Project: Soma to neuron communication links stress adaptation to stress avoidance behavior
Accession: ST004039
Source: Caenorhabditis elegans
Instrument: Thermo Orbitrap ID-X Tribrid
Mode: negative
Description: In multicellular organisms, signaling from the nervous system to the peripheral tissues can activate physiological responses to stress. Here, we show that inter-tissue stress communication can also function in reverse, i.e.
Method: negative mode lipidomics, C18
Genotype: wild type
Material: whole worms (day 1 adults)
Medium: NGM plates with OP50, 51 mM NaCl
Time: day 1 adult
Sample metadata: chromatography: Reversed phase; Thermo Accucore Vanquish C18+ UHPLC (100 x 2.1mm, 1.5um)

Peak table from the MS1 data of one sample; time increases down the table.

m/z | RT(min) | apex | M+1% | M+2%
320.259 | 2.97 | 7.9e4 | - | -
559.275 | 2.97 | 6.0e4 | - | -
398.832 | 2.97 | 5.4e4 | - | -
442.840 | 2.97 | 4.6e4 | 71 | -
460.851 | 2.99 | 3.8e5 | - | -
555.279 | 2.99 | 5.3e4 | - | -
565.286 | 2.99 | 4.7e4 | - | -
345.119 | 2.99 | 4.7e4 | - | -
301.093 | 2.99 | 4.6e4 | - | -
597.288 | 3.02 | 2.0e5 | 48 | -
546.281 | 3.02 | 8.9e4 | - | -
389.327 | 3.02 | 6.7e4 | - | -
421.259 | 3.04 | 6.8e4 | - | -
285.243 | 3.04 | 5.0e4 | - | -
411.230 | 3.07 | 8.8e4 | - | -
365.212 | 3.07 | 8.6e4 | - | -
484.363 | 3.07 | 7.9e4 | - | -
530.288 | 3.07 | 5.4e4 | - | -
492.272 | 3.07 | 4.6e4 | - | -
665.061 | 3.09 | 8.5e4 | - | -
333.243 | 3.09 | 7.1e4 | - | -
377.265 | 3.17 | 9.3e4 | - | -
353.196 | 3.17 | 4.5e4 | - | -
350.246 | 3.19 | 1.1e5 | - | -
377.164 | 3.19 | 1.1e5 | - | -
307.189 | 3.19 | 5.3e4 | - | -
425.184 | 3.19 | 5.2e4 | - | -
357.264 | 3.19 | 5.2e4 | - | -
515.126 | 3.19 | 4.7e4 | - | -
560.296 | 3.22 | 2.7e5 | - | -
461.202 | 3.22 | 1.0e5 | - | -
406.296 | 3.22 | 8.6e4 | - | -
427.197 | 3.22 | 6.7e4 | - | -
360.275 | 3.22 | 6.5e4 | - | -
642.300 | 3.22 | 6.4e4 | - | -
339.181 | 3.22 | 6.1e4 | - | -
751.411 | 3.22 | 5.7e4 | - | -
341.123 | 3.22 | 5.6e4 | - | -
360.174 | 3.22 | 4.6e4 | - | -
559.312 | 3.25 | 7.1e4 | - | -
